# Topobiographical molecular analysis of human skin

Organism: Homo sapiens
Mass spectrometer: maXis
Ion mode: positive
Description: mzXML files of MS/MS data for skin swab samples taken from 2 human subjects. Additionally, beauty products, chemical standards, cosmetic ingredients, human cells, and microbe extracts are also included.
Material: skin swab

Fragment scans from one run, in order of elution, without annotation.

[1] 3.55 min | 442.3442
Mz: 103.0751, relInt: 100
Mz: 129.0909, relInt: 43
Mz: 133.0888, relInt: 20
Mz: 147.1018, relInt: 87
Mz: 148.1087, relInt: 16
Mz: 161.1178, relInt: 14
Mz: 173.1170, relInt: 93
Mz: 177.1102, relInt: 19
Mz: 191.1287, relInt: 20
Mz: 221.1374, relInt: 14
Mz: 233.0743, relInt: 19
Mz: 279.1797, relInt: 12
Mz: 425.2755, relInt: 42
Mz: 426.2730, relInt: 15

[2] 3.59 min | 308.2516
Mz: 119.0448, relInt: 24
Mz: 122.0598, relInt: 100
Mz: 123.0672, relInt: 51
Mz: 136.0751, relInt: 98
Mz: 180.1346, relInt: 30
Mz: 192.1373, relInt: 85
Mz: 204.1337, relInt: 25
Mz: 218.1519, relInt: 21
Mz: 229.1513, relInt: 24
Mz: 249.1801, relInt: 23
Mz: 251.1027, relInt: 24
Mz: 273.1478, relInt: 24
Mz: 273.1808, relInt: 30
Mz: 291.1926, relInt: 31

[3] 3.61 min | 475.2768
Mz: 161.0981, relInt: 4
Mz: 214.0840, relInt: 3
Mz: 241.1017, relInt: 4
Mz: 247.1378, relInt: 3
Mz: 249.1092, relInt: 100
Mz: 249.1459, relInt: 5
Mz: 250.1158, relInt: 15
Mz: 251.1196, relInt: 5
Mz: 252.1233, relInt: 4
Mz: 290.0963, relInt: 3
Mz: 301.0919, relInt: 3
Mz: 318.6762, relInt: 3
Mz: 322.1320, relInt: 3
Mz: 473.1940, relInt: 13

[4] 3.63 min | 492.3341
Mz: 109.0617, relInt: 93
Mz: 179.0021, relInt: 66
Mz: 227.0401, relInt: 59
Mz: 233.1232, relInt: 80
Mz: 248.1704, relInt: 63
Mz: 263.1289, relInt: 63
Mz: 265.1403, relInt: 61
Mz: 277.1429, relInt: 68
Mz: 292.1557, relInt: 68
Mz: 295.1370, relInt: 61
Mz: 426.8198, relInt: 80
Mz: 456.2286, relInt: 71
Mz: 489.2642, relInt: 100
Mz: 490.2672, relInt: 61

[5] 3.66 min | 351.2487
Mz: 137.0419, relInt: 32
Mz: 141.0841, relInt: 26
Mz: 151.0970, relInt: 55
Mz: 195.0553, relInt: 29
Mz: 236.1018, relInt: 26
Mz: 248.1110, relInt: 27
Mz: 249.1122, relInt: 47
Mz: 257.1810, relInt: 28
Mz: 272.1136, relInt: 26
Mz: 308.0960, relInt: 30
Mz: 317.2203, relInt: 28
Mz: 349.1630, relInt: 32
Mz: 349.1995, relInt: 100
Mz: 349.2412, relInt: 28

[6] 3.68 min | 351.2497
Mz: 123.0435, relInt: 20
Mz: 133.0837, relInt: 22
Mz: 155.1022, relInt: 20
Mz: 186.0940, relInt: 23
Mz: 191.0881, relInt: 24
Mz: 210.1228, relInt: 20
Mz: 223.1681, relInt: 20
Mz: 229.0776, relInt: 22
Mz: 249.1411, relInt: 22
Mz: 263.1003, relInt: 22
Mz: 272.1039, relInt: 22
Mz: 273.1479, relInt: 21
Mz: 335.2203, relInt: 31
Mz: 349.1959, relInt: 100

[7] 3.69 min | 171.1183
Mz: 91.0544, relInt: 8
Mz: 93.0689, relInt: 7
Mz: 95.0872, relInt: 17
Mz: 99.0442, relInt: 9
Mz: 101.0614, relInt: 8
Mz: 109.1018, relInt: 32
Mz: 111.0799, relInt: 8
Mz: 113.0580, relInt: 16
Mz: 117.0723, relInt: 7
Mz: 119.0851, relInt: 5
Mz: 135.0812, relInt: 7
Mz: 137.0955, relInt: 47
Mz: 155.1062, relInt: 100
Mz: 156.1077, relInt: 5

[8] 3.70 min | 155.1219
Mz: 91.0545, relInt: 17
Mz: 93.0701, relInt: 10
Mz: 95.0854, relInt: 50
Mz: 97.0283, relInt: 11
Mz: 99.0452, relInt: 18
Mz: 101.0615, relInt: 12
Mz: 109.0653, relInt: 11
Mz: 109.1022, relInt: 100
Mz: 110.1050, relInt: 20
Mz: 113.0609, relInt: 9
Mz: 119.0875, relInt: 22
Mz: 127.1118, relInt: 36
Mz: 137.0959, relInt: 51
Mz: 139.0041, relInt: 9

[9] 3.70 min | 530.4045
Mz: 103.0747, relInt: 50
Mz: 129.0910, relInt: 67
Mz: 147.1033, relInt: 98
Mz: 165.0913, relInt: 45
Mz: 167.1080, relInt: 48
Mz: 173.1151, relInt: 60
Mz: 177.1125, relInt: 100
Mz: 201.0771, relInt: 45
Mz: 217.0780, relInt: 55
Mz: 349.2249, relInt: 47
Mz: 400.1629, relInt: 64
Mz: 431.1895, relInt: 48
Mz: 513.3256, relInt: 86
Mz: 528.2952, relInt: 64

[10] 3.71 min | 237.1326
Mz: 95.0447, relInt: 59
Mz: 119.0925, relInt: 65
Mz: 125.0987, relInt: 65
Mz: 151.0750, relInt: 84
Mz: 151.1117, relInt: 59
Mz: 163.0723, relInt: 89
Mz: 178.1652, relInt: 62
Mz: 181.0831, relInt: 65
Mz: 217.0912, relInt: 70
Mz: 218.1041, relInt: 84
Mz: 219.1117, relInt: 62
Mz: 235.1339, relInt: 100
Mz: 235.1749, relInt: 68
Mz: 235.2197, relInt: 68

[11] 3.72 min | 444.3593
Mz: 103.0751, relInt: 63
Mz: 147.0997, relInt: 58
Mz: 150.9748, relInt: 27
Mz: 177.1117, relInt: 32
Mz: 233.0793, relInt: 100
Mz: 235.1343, relInt: 33
Mz: 243.1244, relInt: 37
Mz: 251.0952, relInt: 34
Mz: 263.0171, relInt: 32
Mz: 281.1289, relInt: 28
Mz: 283.0718, relInt: 28
Mz: 345.1584, relInt: 28
Mz: 427.2891, relInt: 47
Mz: 429.2049, relInt: 34

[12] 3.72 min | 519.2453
Mz: 125.0609, relInt: 53
Mz: 133.0860, relInt: 57
Mz: 209.0520, relInt: 53
Mz: 209.1641, relInt: 55
Mz: 239.1343, relInt: 57
Mz: 257.1077, relInt: 72
Mz: 325.1763, relInt: 55
Mz: 451.3156, relInt: 55
Mz: 481.2809, relInt: 79
Mz: 488.5359, relInt: 55
Mz: 495.6946, relInt: 60
Mz: 498.5096, relInt: 60
Mz: 499.2057, relInt: 100
Mz: 517.7050, relInt: 62

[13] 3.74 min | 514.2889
Mz: 111.0439, relInt: 31
Mz: 155.0697, relInt: 12
Mz: 217.1087, relInt: 35
Mz: 219.0758, relInt: 22
Mz: 263.1139, relInt: 14
Mz: 281.1158, relInt: 35
Mz: 323.1693, relInt: 29
Mz: 435.1763, relInt: 18
Mz: 479.2931, relInt: 15
Mz: 497.2097, relInt: 100
Mz: 498.2245, relInt: 13
Mz: 499.2292, relInt: 11
Mz: 499.2993, relInt: 13
Mz: 511.2765, relInt: 13

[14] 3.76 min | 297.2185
Mz: 119.0491, relInt: 22
Mz: 131.0833, relInt: 21
Mz: 149.0970, relInt: 26
Mz: 152.0631, relInt: 24
Mz: 199.0779, relInt: 20
Mz: 203.0906, relInt: 20
Mz: 209.1157, relInt: 25
Mz: 211.0743, relInt: 41
Mz: 219.0789, relInt: 27
Mz: 223.0756, relInt: 35
Mz: 237.0903, relInt: 51
Mz: 257.2485, relInt: 20
Mz: 263.1676, relInt: 21
Mz: 279.1355, relInt: 100

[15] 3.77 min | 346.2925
Mz: 127.1137, relInt: 10
Mz: 149.0950, relInt: 15
Mz: 155.1069, relInt: 11
Mz: 163.0781, relInt: 9
Mz: 193.1591, relInt: 14
Mz: 211.1702, relInt: 35
Mz: 217.1914, relInt: 13
Mz: 257.1895, relInt: 16
Mz: 293.2095, relInt: 46
Mz: 294.2123, relInt: 11
Mz: 309.2059, relInt: 9
Mz: 310.2374, relInt: 16
Mz: 311.2210, relInt: 100
Mz: 312.2228, relInt: 19

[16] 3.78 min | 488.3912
Mz: 104.0630, relInt: 29
Mz: 131.1102, relInt: 42
Mz: 132.1067, relInt: 29
Mz: 147.1025, relInt: 56
Mz: 149.0630, relInt: 29
Mz: 183.0953, relInt: 52
Mz: 191.1236, relInt: 42
Mz: 227.1240, relInt: 31
Mz: 232.0467, relInt: 29
Mz: 243.1605, relInt: 35
Mz: 275.1286, relInt: 49
Mz: 455.2268, relInt: 42
Mz: 471.3169, relInt: 100
Mz: 473.2677, relInt: 35

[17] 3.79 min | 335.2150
Mz: 105.0328, relInt: 56
Mz: 106.0369, relInt: 56
Mz: 149.0592, relInt: 93
Mz: 150.0624, relInt: 88
Mz: 171.0636, relInt: 61
Mz: 179.1112, relInt: 74
Mz: 189.1333, relInt: 63
Mz: 195.1442, relInt: 63
Mz: 208.1129, relInt: 63
Mz: 277.1464, relInt: 79
Mz: 281.0814, relInt: 58
Mz: 325.1762, relInt: 67
Mz: 333.1671, relInt: 100
Mz: 333.2076, relInt: 61

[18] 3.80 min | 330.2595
Mz: 105.0332, relInt: 25
Mz: 108.0889, relInt: 10
Mz: 121.0708, relInt: 14
Mz: 145.0485, relInt: 9
Mz: 149.0598, relInt: 76
Mz: 163.1126, relInt: 9
Mz: 209.1165, relInt: 70
Mz: 210.1190, relInt: 13
Mz: 261.1580, relInt: 10
Mz: 265.1884, relInt: 9
Mz: 277.1788, relInt: 12
Mz: 293.2136, relInt: 13
Mz: 295.1902, relInt: 100
Mz: 296.1955, relInt: 15

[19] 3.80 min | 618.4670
Mz: 95.0466, relInt: 52
Mz: 103.0744, relInt: 57
Mz: 129.0931, relInt: 72
Mz: 133.0944, relInt: 45
Mz: 173.1199, relInt: 58
Mz: 179.1351, relInt: 43
Mz: 219.1349, relInt: 43
Mz: 334.8708, relInt: 43
Mz: 337.0975, relInt: 42
Mz: 363.1628, relInt: 42
Mz: 379.2140, relInt: 42
Mz: 448.2414, relInt: 42
Mz: 474.2879, relInt: 45
Mz: 601.3805, relInt: 100

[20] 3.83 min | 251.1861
Mz: 121.9190, relInt: 45
Mz: 135.0960, relInt: 31
Mz: 151.1092, relInt: 31
Mz: 155.0477, relInt: 38
Mz: 160.9860, relInt: 31
Mz: 191.0990, relInt: 49
Mz: 193.0168, relInt: 34
Mz: 194.1483, relInt: 34
Mz: 205.1177, relInt: 37
Mz: 211.0201, relInt: 32
Mz: 233.1471, relInt: 55
Mz: 236.1721, relInt: 31
Mz: 249.1140, relInt: 46
Mz: 249.1427, relInt: 100

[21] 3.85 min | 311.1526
Mz: 105.0334, relInt: 12
Mz: 160.9903, relInt: 20
Mz: 179.0018, relInt: 18
Mz: 197.0110, relInt: 5
Mz: 214.0772, relInt: 16
Mz: 215.0225, relInt: 7
Mz: 223.0800, relInt: 100
Mz: 224.0849, relInt: 9
Mz: 225.0746, relInt: 6
Mz: 232.0835, relInt: 18
Mz: 251.0595, relInt: 7
Mz: 269.0705, relInt: 7
Mz: 283.0259, relInt: 4
Mz: 309.1664, relInt: 5

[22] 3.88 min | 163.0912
Mz: 105.0336, relInt: 100
Mz: 106.0373, relInt: 15
Mz: 107.0379, relInt: 3
Mz: 107.0788, relInt: 2
Mz: 113.9651, relInt: 2
Mz: 123.0410, relInt: 2
Mz: 125.0965, relInt: 2
Mz: 128.0582, relInt: 3
Mz: 132.0558, relInt: 2
Mz: 141.0652, relInt: 2

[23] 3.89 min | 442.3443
Mz: 103.0751, relInt: 91
Mz: 117.0890, relInt: 18
Mz: 146.0945, relInt: 15
Mz: 147.1007, relInt: 100
Mz: 148.1049, relInt: 14
Mz: 162.1233, relInt: 14
Mz: 165.0452, relInt: 14
Mz: 173.1128, relInt: 16
Mz: 191.1267, relInt: 20
Mz: 387.2465, relInt: 15
Mz: 394.1162, relInt: 15
Mz: 397.1631, relInt: 15
Mz: 409.2314, relInt: 18
Mz: 425.2813, relInt: 17

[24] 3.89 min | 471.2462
Mz: 107.0482, relInt: 6
Mz: 137.0596, relInt: 8
Mz: 147.0441, relInt: 10
Mz: 179.0813, relInt: 6
Mz: 207.0809, relInt: 7
Mz: 233.0777, relInt: 20
Mz: 235.0726, relInt: 8
Mz: 261.1079, relInt: 39
Mz: 262.1100, relInt: 9
Mz: 263.1138, relInt: 6
Mz: 309.1485, relInt: 100
Mz: 310.1493, relInt: 30
Mz: 311.1461, relInt: 6
Mz: 468.2833, relInt: 7

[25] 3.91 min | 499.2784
Mz: 206.0813, relInt: 5
Mz: 209.1152, relInt: 4
Mz: 235.1281, relInt: 4
Mz: 259.0934, relInt: 7
Mz: 261.1098, relInt: 100
Mz: 262.1150, relInt: 12
Mz: 263.1223, relInt: 11
Mz: 265.1449, relInt: 6
Mz: 271.0906, relInt: 4
Mz: 281.0847, relInt: 5
Mz: 297.1558, relInt: 5
Mz: 310.1129, relInt: 5
Mz: 312.0312, relInt: 4
Mz: 497.2306, relInt: 5

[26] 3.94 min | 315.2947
Mz: 105.0340, relInt: 8
Mz: 149.0598, relInt: 30
Mz: 150.0623, relInt: 5
Mz: 166.0916, relInt: 2
Mz: 194.0901, relInt: 2
Mz: 212.1998, relInt: 100
Mz: 213.2055, relInt: 18
Mz: 274.0522, relInt: 2
Mz: 279.1579, relInt: 3
Mz: 313.1577, relInt: 3

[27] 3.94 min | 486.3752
Mz: 103.0759, relInt: 47
Mz: 147.1008, relInt: 100
Mz: 148.1057, relInt: 10
Mz: 155.0947, relInt: 12
Mz: 159.1145, relInt: 11
Mz: 167.1130, relInt: 10
Mz: 177.1111, relInt: 11
Mz: 191.1274, relInt: 32
Mz: 227.1330, relInt: 10
Mz: 279.1779, relInt: 13
Mz: 287.0800, relInt: 12
Mz: 323.2072, relInt: 15
Mz: 392.1567, relInt: 12
Mz: 433.2520, relInt: 14

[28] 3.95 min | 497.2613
Mz: 107.0692, relInt: 23
Mz: 111.0436, relInt: 19
Mz: 127.0756, relInt: 17
Mz: 155.0683, relInt: 37
Mz: 173.0846, relInt: 18
Mz: 217.1065, relInt: 89
Mz: 219.0759, relInt: 55
Mz: 261.1109, relInt: 38
Mz: 261.1159, relInt: 40
Mz: 261.1304, relInt: 67
Mz: 281.1118, relInt: 100
Mz: 282.1171, relInt: 39
Mz: 391.1508, relInt: 25
Mz: 435.1758, relInt: 35

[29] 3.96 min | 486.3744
Mz: 103.0742, relInt: 72
Mz: 135.0798, relInt: 23
Mz: 147.1013, relInt: 100
Mz: 177.0548, relInt: 26
Mz: 191.1331, relInt: 27
Mz: 223.7713, relInt: 28
Mz: 261.1105, relInt: 66
Mz: 262.1124, relInt: 34
Mz: 283.1118, relInt: 26
Mz: 320.1047, relInt: 24
Mz: 326.1485, relInt: 32
Mz: 365.7096, relInt: 25
Mz: 448.2876, relInt: 39
Mz: 471.2140, relInt: 38

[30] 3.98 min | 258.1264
Mz: 91.0535, relInt: 2
Mz: 105.0337, relInt: 42
Mz: 106.0367, relInt: 6
Mz: 160.9898, relInt: 6
Mz: 163.0753, relInt: 100
Mz: 164.0783, relInt: 17
Mz: 165.0805, relInt: 4
Mz: 179.0006, relInt: 8
Mz: 197.0128, relInt: 5
Mz: 239.1284, relInt: 46
Mz: 240.1320, relInt: 17

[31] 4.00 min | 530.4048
Mz: 103.0764, relInt: 100
Mz: 123.1228, relInt: 24
Mz: 133.0867, relInt: 28
Mz: 144.0851, relInt: 23
Mz: 147.1029, relInt: 81
Mz: 148.1090, relInt: 30
Mz: 171.1012, relInt: 46
Mz: 191.1252, relInt: 52
Mz: 221.1350, relInt: 38
Mz: 261.1093, relInt: 49
Mz: 279.1917, relInt: 27
Mz: 293.1722, relInt: 26
Mz: 311.0559, relInt: 82
Mz: 463.1303, relInt: 25

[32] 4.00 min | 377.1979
Mz: 99.0817, relInt: 8
Mz: 141.1140, relInt: 12
Mz: 160.9958, relInt: 8
Mz: 171.0246, relInt: 9
Mz: 195.0886, relInt: 9
Mz: 209.0663, relInt: 8
Mz: 258.0991, relInt: 100
Mz: 295.0911, relInt: 12
Mz: 313.0876, relInt: 12
Mz: 339.1920, relInt: 8
Mz: 341.1938, relInt: 9
Mz: 360.2536, relInt: 12
Mz: 375.1765, relInt: 9
Mz: 375.2140, relInt: 17

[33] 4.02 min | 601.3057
Mz: 175.0972, relInt: 12
Mz: 219.1113, relInt: 13
Mz: 261.1101, relInt: 28
Mz: 262.1181, relInt: 15
Mz: 306.1585, relInt: 12
Mz: 354.9944, relInt: 12
Mz: 365.1327, relInt: 100
Mz: 366.1390, relInt: 32
Mz: 375.1541, relInt: 12
Mz: 414.1482, relInt: 12
Mz: 433.8979, relInt: 13
Mz: 436.8560, relInt: 12
Mz: 473.1922, relInt: 14
Mz: 571.7753, relInt: 12

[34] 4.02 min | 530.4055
Mz: 103.0746, relInt: 54
Mz: 133.0891, relInt: 23
Mz: 147.1014, relInt: 100
Mz: 155.0996, relInt: 25
Mz: 177.1113, relInt: 46
Mz: 203.1065, relInt: 23
Mz: 223.0776, relInt: 24
Mz: 229.1391, relInt: 25
Mz: 235.1129, relInt: 30
Mz: 236.0803, relInt: 25
Mz: 261.1098, relInt: 43
Mz: 397.2327, relInt: 23
Mz: 438.1744, relInt: 24
Mz: 528.6880, relInt: 22

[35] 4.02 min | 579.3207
Mz: 111.0428, relInt: 38
Mz: 127.0718, relInt: 14
Mz: 155.0698, relInt: 49
Mz: 173.0800, relInt: 47
Mz: 217.1056, relInt: 100
Mz: 235.1209, relInt: 33
Mz: 323.1685, relInt: 17
Mz: 345.1541, relInt: 52
Mz: 389.1810, relInt: 52
Mz: 433.2073, relInt: 97
Mz: 434.2141, relInt: 18
Mz: 451.2161, relInt: 32
Mz: 561.2478, relInt: 58
Mz: 562.2600, relInt: 17

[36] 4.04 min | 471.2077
Mz: 99.0461, relInt: 27
Mz: 159.0919, relInt: 26
Mz: 212.0466, relInt: 26
Mz: 236.0846, relInt: 31
Mz: 253.0713, relInt: 23
Mz: 254.1193, relInt: 27
Mz: 259.0560, relInt: 29
Mz: 261.1097, relInt: 100
Mz: 267.2061, relInt: 24
Mz: 297.1454, relInt: 24
Mz: 356.1490, relInt: 24
Mz: 455.3328, relInt: 27
Mz: 457.1931, relInt: 24
Mz: 469.2048, relInt: 24

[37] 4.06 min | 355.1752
Mz: 145.0146, relInt: 5
Mz: 155.0722, relInt: 5
Mz: 167.0055, relInt: 3
Mz: 211.0638, relInt: 4
Mz: 229.0717, relInt: 2
Mz: 236.0804, relInt: 100
Mz: 237.0864, relInt: 4
Mz: 238.0751, relInt: 3
Mz: 258.1011, relInt: 4
Mz: 261.1246, relInt: 3
Mz: 273.0645, relInt: 7
Mz: 291.0752, relInt: 4
Mz: 353.1909, relInt: 3
Mz: 353.2336, relInt: 2

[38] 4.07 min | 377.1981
Mz: 160.9912, relInt: 5
Mz: 179.0013, relInt: 6
Mz: 191.0568, relInt: 3
Mz: 197.0117, relInt: 4
Mz: 227.1241, relInt: 2
Mz: 258.1010, relInt: 100
Mz: 259.1056, relInt: 7
Mz: 260.0954, relInt: 4
Mz: 277.0731, relInt: 8
Mz: 278.0763, relInt: 3
Mz: 295.0865, relInt: 10

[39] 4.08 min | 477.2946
Mz: 105.0338, relInt: 51
Mz: 106.0361, relInt: 5
Mz: 117.0912, relInt: 21
Mz: 163.0748, relInt: 87
Mz: 164.0781, relInt: 23
Mz: 209.1181, relInt: 4
Mz: 239.0900, relInt: 4
Mz: 239.1270, relInt: 100
Mz: 240.1336, relInt: 14
Mz: 261.1079, relInt: 22
Mz: 262.1111, relInt: 10
Mz: 445.2393, relInt: 7
Mz: 459.2381, relInt: 5
Mz: 475.2668, relInt: 4

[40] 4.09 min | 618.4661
Mz: 103.0767, relInt: 46
Mz: 146.0969, relInt: 34
Mz: 147.0999, relInt: 100
Mz: 159.0719, relInt: 31
Mz: 181.1031, relInt: 35
Mz: 278.1622, relInt: 31
Mz: 313.1773, relInt: 31
Mz: 323.2118, relInt: 35
Mz: 365.1396, relInt: 37
Mz: 377.1721, relInt: 35
Mz: 381.1945, relInt: 70
Mz: 448.1362, relInt: 31
Mz: 504.1770, relInt: 35
Mz: 605.2877, relInt: 33

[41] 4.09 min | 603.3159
Mz: 166.0865, relInt: 9
Mz: 181.0858, relInt: 8
Mz: 185.0809, relInt: 8
Mz: 190.1053, relInt: 8
Mz: 191.1100, relInt: 10
Mz: 220.1279, relInt: 8
Mz: 245.1352, relInt: 8
Mz: 261.1084, relInt: 28
Mz: 271.1535, relInt: 11
Mz: 365.1346, relInt: 100
Mz: 367.1325, relInt: 14
Mz: 449.6612, relInt: 9
Mz: 482.5772, relInt: 8
Mz: 510.9904, relInt: 7

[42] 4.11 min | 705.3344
Mz: 145.0176, relInt: 32
Mz: 163.0266, relInt: 32
Mz: 229.0737, relInt: 11
Mz: 251.0799, relInt: 100
Mz: 252.0809, relInt: 12
Mz: 253.0830, relInt: 8
Mz: 253.1568, relInt: 8
Mz: 255.0539, relInt: 21
Mz: 273.0643, relInt: 64
Mz: 274.0679, relInt: 9
Mz: 291.0714, relInt: 21
Mz: 361.1207, relInt: 20
Mz: 362.1177, relInt: 8
Mz: 365.1359, relInt: 8

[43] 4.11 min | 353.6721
Mz: 155.0686, relInt: 31
Mz: 163.0276, relInt: 37
Mz: 181.0626, relInt: 20
Mz: 211.0634, relInt: 17
Mz: 245.0842, relInt: 21
Mz: 251.0798, relInt: 100
Mz: 252.0855, relInt: 20
Mz: 255.0512, relInt: 16
Mz: 256.0490, relInt: 16
Mz: 273.0639, relInt: 31
Mz: 289.1061, relInt: 33
Mz: 291.0762, relInt: 17
Mz: 334.2183, relInt: 15
Mz: 351.2141, relInt: 36

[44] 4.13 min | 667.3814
Mz: 111.0432, relInt: 15
Mz: 155.0702, relInt: 70
Mz: 173.0796, relInt: 29
Mz: 217.1063, relInt: 35
Mz: 261.1315, relInt: 14
Mz: 323.1695, relInt: 26
Mz: 389.1793, relInt: 13
Mz: 433.2073, relInt: 100
Mz: 434.2090, relInt: 29
Mz: 477.2332, relInt: 14
Mz: 561.2483, relInt: 12
Mz: 605.2799, relInt: 12
Mz: 649.3066, relInt: 52
Mz: 650.3090, relInt: 18

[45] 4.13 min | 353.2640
Mz: 107.0866, relInt: 22
Mz: 113.0648, relInt: 15
Mz: 117.0572, relInt: 16
Mz: 120.9935, relInt: 15
Mz: 155.0699, relInt: 24
Mz: 181.0643, relInt: 16
Mz: 182.0637, relInt: 16
Mz: 225.0790, relInt: 17
Mz: 272.1693, relInt: 16
Mz: 289.1125, relInt: 100
Mz: 331.1625, relInt: 16
Mz: 333.2086, relInt: 17
Mz: 351.1759, relInt: 41
Mz: 351.2122, relInt: 54

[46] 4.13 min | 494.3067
Mz: 113.0592, relInt: 11
Mz: 127.0790, relInt: 15
Mz: 139.0494, relInt: 14
Mz: 155.0713, relInt: 25
Mz: 177.1130, relInt: 8
Mz: 212.1277, relInt: 8
Mz: 259.0908, relInt: 9
Mz: 261.1110, relInt: 14
Mz: 389.1839, relInt: 9
Mz: 443.2838, relInt: 9
Mz: 457.2569, relInt: 10
Mz: 477.2318, relInt: 100
Mz: 478.2370, relInt: 15
Mz: 479.2489, relInt: 8

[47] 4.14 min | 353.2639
Mz: 105.0715, relInt: 44
Mz: 117.0723, relInt: 22
Mz: 125.0944, relInt: 21
Mz: 147.1080, relInt: 22
Mz: 151.0920, relInt: 30
Mz: 171.1000, relInt: 22
Mz: 175.1122, relInt: 35
Mz: 194.9997, relInt: 21
Mz: 213.0728, relInt: 22
Mz: 253.0776, relInt: 21
Mz: 265.1074, relInt: 25
Mz: 289.2165, relInt: 22
Mz: 320.2182, relInt: 22
Mz: 351.2152, relInt: 100

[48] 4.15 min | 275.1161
Mz: 114.0033, relInt: 54
Mz: 129.0693, relInt: 56
Mz: 130.0799, relInt: 56
Mz: 131.0864, relInt: 54
Mz: 137.0907, relInt: 64
Mz: 147.0766, relInt: 64
Mz: 163.1134, relInt: 62
Mz: 173.1364, relInt: 100
Mz: 213.7554, relInt: 62
Mz: 228.0268, relInt: 56
Mz: 231.1662, relInt: 59
Mz: 254.1130, relInt: 79
Mz: 256.1967, relInt: 56
Mz: 257.1043, relInt: 64

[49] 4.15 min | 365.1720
Mz: 105.0418, relInt: 68
Mz: 109.1010, relInt: 68
Mz: 140.0374, relInt: 70
Mz: 165.0835, relInt: 68
Mz: 180.0891, relInt: 81
Mz: 211.1298, relInt: 95
Mz: 213.1164, relInt: 81
Mz: 245.0511, relInt: 86
Mz: 265.1464, relInt: 78
Mz: 270.1295, relInt: 84
Mz: 288.0983, relInt: 70
Mz: 293.2154, relInt: 100
Mz: 348.1866, relInt: 68
Mz: 363.2227, relInt: 86

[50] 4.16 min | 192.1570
Mz: 87.0869, relInt: 3
Mz: 91.0532, relInt: 12
Mz: 104.0631, relInt: 3
Mz: 105.0322, relInt: 7
Mz: 113.0099, relInt: 3
Mz: 119.0493, relInt: 100
Mz: 119.0817, relInt: 4
Mz: 120.0517, relInt: 9
Mz: 135.1158, relInt: 5
Mz: 153.0906, relInt: 3
Mz: 155.0502, relInt: 3
Mz: 167.9761, relInt: 5
Mz: 176.0923, relInt: 6
Mz: 184.0923, relInt: 3

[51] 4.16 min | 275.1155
Mz: 109.0980, relInt: 43
Mz: 113.0564, relInt: 55
Mz: 119.0882, relInt: 41
Mz: 135.1145, relInt: 74
Mz: 143.0797, relInt: 45
Mz: 145.0630, relInt: 45
Mz: 147.1153, relInt: 80
Mz: 153.1275, relInt: 45
Mz: 163.0843, relInt: 43
Mz: 163.1113, relInt: 71
Mz: 173.0994, relInt: 74
Mz: 191.1051, relInt: 47
Mz: 233.0687, relInt: 57
Mz: 233.1203, relInt: 100

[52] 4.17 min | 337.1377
Mz: 111.0841, relInt: 25
Mz: 119.0904, relInt: 25
Mz: 139.0042, relInt: 27
Mz: 163.0790, relInt: 25
Mz: 163.1103, relInt: 25
Mz: 173.0851, relInt: 25
Mz: 176.0695, relInt: 25
Mz: 237.0071, relInt: 25
Mz: 239.9702, relInt: 25
Mz: 243.1190, relInt: 26
Mz: 259.1650, relInt: 27
Mz: 267.2063, relInt: 25
Mz: 305.1490, relInt: 25
Mz: 335.2172, relInt: 100

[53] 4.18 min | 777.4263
Mz: 173.1295, relInt: 94
Mz: 200.1168, relInt: 77
Mz: 303.1691, relInt: 62
Mz: 327.1153, relInt: 65
Mz: 434.2009, relInt: 58
Mz: 435.2293, relInt: 77
Mz: 473.2029, relInt: 67
Mz: 473.7512, relInt: 67
Mz: 519.5795, relInt: 69
Mz: 537.9681, relInt: 58
Mz: 585.5118, relInt: 67
Mz: 689.1982, relInt: 62
Mz: 689.2936, relInt: 100
Mz: 772.7792, relInt: 60

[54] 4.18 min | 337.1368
Mz: 97.0654, relInt: 22
Mz: 105.0328, relInt: 31
Mz: 125.0454, relInt: 22
Mz: 137.1001, relInt: 23
Mz: 142.8158, relInt: 23
Mz: 145.0725, relInt: 30
Mz: 205.1246, relInt: 32
Mz: 221.9615, relInt: 23
Mz: 234.1018, relInt: 27
Mz: 258.9921, relInt: 25
Mz: 269.1534, relInt: 27
Mz: 297.0667, relInt: 25
Mz: 319.1805, relInt: 24
Mz: 335.2212, relInt: 100

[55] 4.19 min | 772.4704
Mz: 111.0415, relInt: 22
Mz: 141.0936, relInt: 25
Mz: 155.0702, relInt: 100
Mz: 173.0770, relInt: 34
Mz: 217.1036, relInt: 68
Mz: 261.1343, relInt: 23
Mz: 262.1310, relInt: 21
Mz: 323.1683, relInt: 32
Mz: 433.2034, relInt: 93
Mz: 539.2701, relInt: 19
Mz: 649.3033, relInt: 61
Mz: 689.3021, relInt: 19
Mz: 693.3339, relInt: 19
Mz: 755.3686, relInt: 27

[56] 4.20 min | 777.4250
Mz: 105.0703, relInt: 100
Mz: 131.0816, relInt: 63
Mz: 181.0242, relInt: 61
Mz: 424.7560, relInt: 67
Mz: 433.3110, relInt: 61
Mz: 436.0086, relInt: 61
Mz: 438.1855, relInt: 74
Mz: 544.2473, relInt: 65
Mz: 628.1173, relInt: 67
Mz: 639.3947, relInt: 76
Mz: 689.2955, relInt: 83
Mz: 726.5215, relInt: 67
Mz: 743.9841, relInt: 70
Mz: 775.4217, relInt: 65

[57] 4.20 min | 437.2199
Mz: 105.0715, relInt: 17
Mz: 117.0703, relInt: 10
Mz: 201.1052, relInt: 17
Mz: 219.0642, relInt: 11
Mz: 235.1299, relInt: 15
Mz: 295.1586, relInt: 19
Mz: 317.1299, relInt: 16
Mz: 377.1131, relInt: 13
Mz: 377.1569, relInt: 100
Mz: 378.1617, relInt: 27
Mz: 434.2513, relInt: 11
Mz: 435.1785, relInt: 13
Mz: 435.2347, relInt: 34
Mz: 435.2719, relInt: 54

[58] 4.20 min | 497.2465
Mz: 133.0997, relInt: 16
Mz: 207.1359, relInt: 9
Mz: 261.1093, relInt: 100
Mz: 262.1133, relInt: 28
Mz: 263.1234, relInt: 9
Mz: 281.0314, relInt: 8
Mz: 337.1113, relInt: 11
Mz: 409.1580, relInt: 8
Mz: 437.1747, relInt: 10
Mz: 443.2375, relInt: 8
Mz: 445.2575, relInt: 12
Mz: 477.2456, relInt: 9
Mz: 495.2538, relInt: 8
Mz: 495.3079, relInt: 8

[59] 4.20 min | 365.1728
Mz: 91.9551, relInt: 46
Mz: 113.0584, relInt: 40
Mz: 145.0868, relInt: 47
Mz: 147.0863, relInt: 40
Mz: 155.1091, relInt: 51
Mz: 181.0527, relInt: 40
Mz: 191.0687, relInt: 42
Mz: 230.1908, relInt: 42
Mz: 237.1447, relInt: 46
Mz: 246.1573, relInt: 49
Mz: 279.1546, relInt: 54
Mz: 317.1695, relInt: 51
Mz: 363.1772, relInt: 100
Mz: 363.2077, relInt: 77

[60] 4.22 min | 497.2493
Mz: 107.0840, relInt: 8
Mz: 137.0629, relInt: 8
Mz: 177.0840, relInt: 7
Mz: 184.1192, relInt: 14
Mz: 203.0272, relInt: 10
Mz: 259.0941, relInt: 71
Mz: 260.0959, relInt: 13
Mz: 261.1093, relInt: 100
Mz: 262.1121, relInt: 13
Mz: 337.1061, relInt: 18
Mz: 356.6523, relInt: 7
Mz: 440.7338, relInt: 7
Mz: 495.2155, relInt: 19
Mz: 495.3020, relInt: 13
